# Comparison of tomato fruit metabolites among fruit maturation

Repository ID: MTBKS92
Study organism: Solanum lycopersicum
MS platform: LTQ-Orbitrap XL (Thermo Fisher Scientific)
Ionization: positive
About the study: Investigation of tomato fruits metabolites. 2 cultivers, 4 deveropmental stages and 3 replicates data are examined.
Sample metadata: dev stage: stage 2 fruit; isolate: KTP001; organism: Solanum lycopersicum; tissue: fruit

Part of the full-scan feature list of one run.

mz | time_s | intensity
193.159 | 1974 | 5.5e4
235.188 | 1974 | 3.5e4
578.158 | 1974 | 3.3e4
273.254 | 1976 | 1.1e5
199.295 | 1976 | 6.0e4
175.148 | 1976 | 6.0e4
211.169 | 1976 | 5.7e4
327.091 | 1976 | 5.2e4
318.227 | 1976 | 3.6e4
577.892 | 1981 | 3.7e4
577.907 | 1981 | 3.6e4
327.104 | 1983 | 5.1e4
577.917 | 1983 | 3.5e4
577.835 | 1983 | 3.2e4
235.176 | 1985 | 5.3e4
577.983 | 1985 | 5.1e4
235.186 | 1988 | 5.4e4
578.126 | 1988 | 3.2e4
625.254 | 1992 | 4.0e4
578.094 | 1994 | 3.7e4
578.052 | 1994 | 3.2e4
578.006 | 1996 | 3.8e4
327.111 | 2005 | 4.7e4
235.187 | 2007 | 3.3e4
195.088 | 2011 | 2.6e5
318.191 | 2011 | 5.6e4
577.674 | 2011 | 4.1e4
199.296 | 2013 | 6.2e4
327.105 | 2014 | 4.6e4
577.799 | 2014 | 3.3e4
577.845 | 2014 | 3.2e4
199.299 | 2016 | 5.2e4
577.809 | 2016 | 3.3e4
235.175 | 2018 | 6.2e4
327.092 | 2022 | 5.3e4
578.135 | 2022 | 4.0e4
577.729 | 2030 | 3.3e4
577.745 | 2031 | 3.3e4
577.777 | 2031 | 3.2e4
390.249 | 2033 | 4.4e4
327.081 | 2035 | 5.5e4
352.233 | 2039 | 3.8e4
364.233 | 2041 | 5.2e4
151.097 | 2041 | 3.4e4
219.187 | 2043 | 3.3e4
577.908 | 2044 | 3.5e4
235.184 | 2046 | 1.0e5
102.093 | 2046 | 5.2e4
199.290 | 2048 | 7.3e4
327.095 | 2048 | 5.7e4
269.175 | 2050 | 3.6e4
199.288 | 2054 | 6.3e4
577.915 | 2054 | 4.2e4
578.026 | 2056 | 5.5e4
577.980 | 2056 | 4.5e4
578.007 | 2056 | 3.7e4
577.951 | 2056 | 3.5e4
577.944 | 2056 | 3.3e4
577.904 | 2061 | 3.9e4
190.064 | 2063 | 3.1e4
327.101 | 2066 | 6.2e4
190.055 | 2066 | 3.6e4
190.061 | 2066 | 3.3e4
190.059 | 2068 | 3.4e4
190.070 | 2068 | 3.3e4
235.174 | 2076 | 3.3e4
578.152 | 2078 | 3.2e4
578.044 | 2085 | 4.0e4
327.109 | 2089 | 4.6e4
327.104 | 2091 | 4.4e4
577.950 | 2093 | 3.5e4
199.289 | 2095 | 6.3e4
235.175 | 2100 | 5.3e4
327.108 | 2106 | 5.8e4
199.289 | 2110 | 7.1e4
327.117 | 2111 | 7.1e4
577.784 | 2111 | 4.4e4
235.169 | 2117 | 3.7e4
195.088 | 2121 | 2.4e5
578.144 | 2121 | 4.3e4
578.066 | 2121 | 3.8e4
199.291 | 2123 | 7.5e4
578.049 | 2123 | 4.4e4
187.126 | 2123 | 4.3e4
578.163 | 2123 | 4.0e4
578.097 | 2126 | 3.8e4
578.018 | 2126 | 3.7e4
235.186 | 2128 | 5.5e4
235.175 | 2128 | 4.4e4
235.177 | 2130 | 7.8e4
327.096 | 2132 | 6.0e4
577.986 | 2134 | 3.2e4
105.070 | 2136 | 1.1e5
369.170 | 2136 | 3.7e4
762.211 | 2137 | 1.1e5
474.249 | 2137 | 6.1e4
281.102 | 2137 | 6.0e4
327.110 | 2137 | 5.4e4
418.222 | 2137 | 3.8e4
165.076 | 2137 | 3.4e4
267.123 | 2137 | 3.2e4
577.878 | 2139 | 4.2e4
309.989 | 2141 | 3.2e4
235.184 | 2143 | 7.3e4
378.044 | 2143 | 3.5e4
818.412 | 2143 | 3.2e4
199.285 | 2149 | 6.8e4
578.228 | 2151 | 4.3e4
577.855 | 2152 | 3.5e4
577.820 | 2152 | 3.5e4
578.001 | 2156 | 3.7e4
577.793 | 2158 | 3.3e4
235.170 | 2160 | 3.6e4
327.091 | 2162 | 5.9e4
255.195 | 2166 | 3.5e4
578.064 | 2166 | 3.2e4
583.255 | 2167 | 4.5e4
199.282 | 2169 | 6.0e4
362.217 | 2169 | 5.6e4
327.103 | 2169 | 4.8e4
577.965 | 2169 | 4.2e4
199.279 | 2169 | 3.4e4
420.259 | 2169 | 3.2e4
577.733 | 2171 | 3.4e4
235.177 | 2175 | 7.1e4
578.172 | 2177 | 3.7e4
577.896 | 2182 | 4.0e4
199.285 | 2184 | 8.0e4
327.100 | 2184 | 6.8e4
288.253 | 2184 | 5.0e4
195.088 | 2186 | 2.3e5
327.087 | 2192 | 4.9e4
578.084 | 2192 | 4.3e4
195.088 | 2199 | 2.3e5
578.051 | 2199 | 4.0e4
327.106 | 2201 | 6.3e4
578.229 | 2201 | 3.5e4
199.289 | 2203 | 5.6e4
327.114 | 2203 | 4.8e4
578.154 | 2205 | 3.8e4
578.182 | 2205 | 3.8e4
235.189 | 2207 | 3.3e4
235.176 | 2211 | 6.7e4
199.286 | 2216 | 7.8e4
273.170 | 2220 | 3.6e4
578.248 | 2222 | 4.3e4
578.366 | 2222 | 3.4e4
199.283 | 2224 | 6.6e4
327.117 | 2230 | 4.5e4
578.163 | 2231 | 4.5e4
578.121 | 2231 | 3.8e4
304.212 | 2231 | 3.3e4
578.150 | 2235 | 3.7e4
583.255 | 2237 | 4.7e4
578.342 | 2239 | 4.2e4
199.280 | 2241 | 7.0e4
327.111 | 2243 | 6.1e4
199.278 | 2250 | 6.0e4
199.275 | 2250 | 3.1e4
327.099 | 2254 | 4.4e4
235.177 | 2258 | 6.9e4
122.096 | 2264 | 2.0e5
578.256 | 2267 | 4.0e4
578.297 | 2267 | 3.5e4
199.279 | 2269 | 6.8e4
327.123 | 2269 | 6.1e4
316.285 | 2271 | 3.9e4
578.373 | 2271 | 3.7e4
235.189 | 2275 | 3.2e4
578.334 | 2279 | 3.6e4
327.095 | 2286 | 5.2e4
583.255 | 2290 | 3.2e4
327.108 | 2292 | 4.5e4
235.176 | 2294 | 6.6e4
578.146 | 2294 | 3.5e4
235.175 | 2296 | 3.7e4
199.281 | 2303 | 6.9e4
578.140 | 2305 | 3.5e4
327.108 | 2307 | 4.5e4
309.988 | 2309 | 3.4e4
190.059 | 2309 | 3.2e4
190.056 | 2311 | 3.3e4
578.153 | 2312 | 3.7e4
578.367 | 2312 | 3.2e4
327.102 | 2316 | 6.5e4
578.093 | 2316 | 3.4e4
127.039 | 2318 | 1.6e5
199.280 | 2318 | 6.5e4
327.097 | 2318 | 5.2e4
578.230 | 2318 | 3.7e4
578.254 | 2318 | 3.2e4
190.046 | 2318 | 3.2e4
327.089 | 2331 | 5.2e4
578.140 | 2334 | 3.2e4
578.275 | 2336 | 3.4e4
235.175 | 2340 | 5.4e4
327.097 | 2342 | 5.3e4
578.238 | 2342 | 3.7e4
578.190 | 2342 | 3.3e4
327.091 | 2348 | 4.7e4
199.272 | 2348 | 4.2e4
578.172 | 2348 | 3.4e4
199.276 | 2351 | 8.1e4
577.996 | 2351 | 3.8e4
578.149 | 2353 | 4.9e4
578.027 | 2355 | 3.3e4
195.088 | 2361 | 2.3e5
578.011 | 2366 | 4.1e4
327.102 | 2366 | 3.9e4
227.201 | 2370 | 6.5e4
578.062 | 2370 | 5.2e4
578.236 | 2370 | 4.3e4
578.202 | 2370 | 3.5e4
578.156 | 2370 | 3.2e4
577.972 | 2372 | 3.6e4
577.951 | 2372 | 3.6e4
327.092 | 2374 | 6.7e4
578.084 | 2374 | 4.2e4
327.098 | 2376 | 4.2e4
327.107 | 2377 | 3.3e4
404.124 | 2381 | 3.5e4
818.412 | 2381 | 3.3e4
641.271 | 2383 | 3.7e4
235.174 | 2387 | 5.0e4
327.089 | 2389 | 5.6e4
125.986 | 2391 | 9.9e4
199.269 | 2391 | 4.3e4
145.050 | 2393 | 1.9e5
578.320 | 2393 | 4.6e4
213.149 | 2394 | 1.3e5
235.184 | 2394 | 9.0e4
199.271 | 2394 | 7.5e4
327.082 | 2394 | 4.7e4
181.122 | 2398 | 1.1e5
327.099 | 2398 | 5.7e4
235.187 | 2400 | 4.3e4
578.226 | 2400 | 3.3e4
578.270 | 2400 | 3.2e4
327.088 | 2408 | 4.9e4
577.942 | 2408 | 3.4e4
578.183 | 2408 | 3.2e4
253.143 | 2410 | 3.3e4
309.989 | 2413 | 3.3e4
327.103 | 2417 | 3.9e4
578.293 | 2417 | 3.7e4
190.058 | 2417 | 3.6e4
190.063 | 2417 | 3.5e4
460.269 | 2420 | 1.5e5
415.211 | 2420 | 1.3e5
432.238 | 2420 | 5.5e4
190.059 | 2420 | 3.3e4
190.052 | 2420 | 3.3e4
577.914 | 2426 | 3.2e4
235.175 | 2427 | 6.2e4
578.118 | 2427 | 3.5e4
578.000 | 2429 | 3.1e4
577.903 | 2431 | 3.3e4
578.091 | 2434 | 4.8e4
578.047 | 2434 | 4.2e4
578.061 | 2434 | 3.3e4
199.273 | 2436 | 6.4e4
578.136 | 2436 | 3.4e4
268.227 | 2438 | 3.9e4
327.074 | 2440 | 6.1e4
106.086 | 2442 | 4.9e4
578.106 | 2442 | 3.3e4
256.227 | 2443 | 3.8e4
578.202 | 2443 | 3.3e4
577.881 | 2445 | 4.7e4
327.090 | 2447 | 4.7e4
199.270 | 2451 | 6.9e4
327.083 | 2456 | 5.1e4
578.383 | 2458 | 3.3e4
327.089 | 2470 | 4.7e4
578.340 | 2472 | 3.6e4
327.097 | 2474 | 5.5e4
235.175 | 2476 | 5.7e4
334.186 | 2477 | 3.2e4
235.187 | 2483 | 4.4e4
199.266 | 2485 | 7.1e4
327.070 | 2485 | 5.5e4
578.167 | 2485 | 3.7e4
327.083 | 2489 | 5.8e4
126.055 | 2493 | 7.0e4
199.180 | 2494 | 6.7e4
578.125 | 2494 | 4.4e4
327.054 | 2496 | 4.5e4
578.045 | 2500 | 3.8e4
578.028 | 2500 | 3.6e4
145.050 | 2502 | 1.8e5
194.081 | 2502 | 1.6e5
578.142 | 2504 | 3.5e4
108.044 | 2504 | 3.2e4
578.283 | 2504 | 3.2e4
199.267 | 2506 | 4.2e4
577.932 | 2506 | 3.9e4
130.008 | 2510 | 4.9e4
235.184 | 2513 | 9.1e4
327.077 | 2517 | 5.0e4
199.267 | 2519 | 5.5e4
316.285 | 2519 | 3.5e4
113.133 | 2521 | 6.6e4
235.175 | 2523 | 8.4e4
235.186 | 2523 | 6.5e4
577.765 | 2523 | 4.3e4
199.261 | 2527 | 6.6e4
110.060 | 2529 | 4.2e4
811.418 | 2530 | 5.6e4
578.158 | 2530 | 3.5e4
235.175 | 2540 | 5.0e4
327.067 | 2540 | 4.1e4
327.105 | 2550 | 3.7e4
616.177 | 2551 | 1.2e5
327.116 | 2553 | 4.4e4
577.911 | 2555 | 4.2e4
578.206 | 2557 | 3.2e4
578.114 | 2557 | 3.2e4
327.129 | 2559 | 4.3e4
327.125 | 2561 | 5.2e4
578.186 | 2561 | 3.6e4
199.263 | 2563 | 6.5e4
223.064 | 2563 | 5.5e4
489.285 | 2564 | 3.4e4
578.014 | 2566 | 3.4e4
199.261 | 2568 | 5.2e4
278.248 | 2568 | 4.0e4
578.250 | 2572 | 6.5e4
102.092 | 2572 | 4.1e4
578.130 | 2572 | 3.8e4
327.104 | 2574 | 5.1e4
578.168 | 2574 | 3.7e4
199.180 | 2576 | 6.6e4
578.273 | 2578 | 3.3e4
327.080 | 2580 | 3.5e4
327.114 | 2581 | 4.1e4
235.188 | 2581 | 3.8e4
578.374 | 2581 | 3.5e4
578.222 | 2581 | 3.4e4
578.213 | 2585 | 3.6e4
199.265 | 2589 | 5.3e4
578.412 | 2589 | 3.3e4
578.328 | 2589 | 3.2e4
327.091 | 2591 | 6.2e4
199.180 | 2591 | 5.6e4
578.087 | 2591 | 3.8e4
195.088 | 2593 | 2.1e5
578.191 | 2593 | 3.3e4
302.305 | 2596 | 2.0e5
278.248 | 2596 | 3.4e4
327.081 | 2598 | 4.0e4
235.176 | 2600 | 5.7e4
199.261 | 2604 | 7.4e4
578.138 | 2606 | 3.5e4
327.067 | 2612 | 4.9e4
327.078 | 2615 | 4.3e4
235.176 | 2617 | 6.2e4
127.039 | 2619 | 1.4e5
199.263 | 2619 | 5.4e4
578.124 | 2623 | 4.8e4
199.255 | 2628 | 6.3e4
327.088 | 2628 | 5.5e4
577.865 | 2634 | 4.5e4
199.256 | 2638 | 6.4e4
327.103 | 2640 | 3.8e4
199.257 | 2647 | 6.5e4
327.092 | 2647 | 4.6e4
352.321 | 2653 | 4.1e4
200.201 | 2657 | 8.0e4
327.080 | 2657 | 5.3e4
478.293 | 2657 | 5.2e4
280.263 | 2661 | 8.6e4
578.431 | 2663 | 4.1e4
578.374 | 2670 | 3.3e4
235.184 | 2678 | 6.6e4
199.256 | 2680 | 6.6e4
578.298 | 2683 | 3.7e4
199.258 | 2685 | 6.6e4
327.096 | 2685 | 5.6e4
578.230 | 2685 | 3.4e4
578.322 | 2693 | 4.0e4
327.108 | 2695 | 4.0e4
327.101 | 2697 | 5.6e4
211.133 | 2698 | 4.5e4
578.158 | 2700 | 3.3e4
578.256 | 2704 | 3.2e4
327.062 | 2706 | 6.6e4
241.143 | 2706 | 3.7e4
578.136 | 2712 | 3.4e4
132.004 | 2717 | 7.7e4
577.986 | 2719 | 4.5e4
327.045 | 2719 | 3.5e4
235.184 | 2721 | 7.3e4
280.263 | 2723 | 1.2e5
578.180 | 2723 | 4.2e4
520.340 | 2725 | 5.0e4
199.253 | 2727 | 6.3e4
577.801 | 2727 | 3.7e4
235.176 | 2729 | 5.7e4
577.730 | 2729 | 3.4e4
577.655 | 2730 | 3.4e4
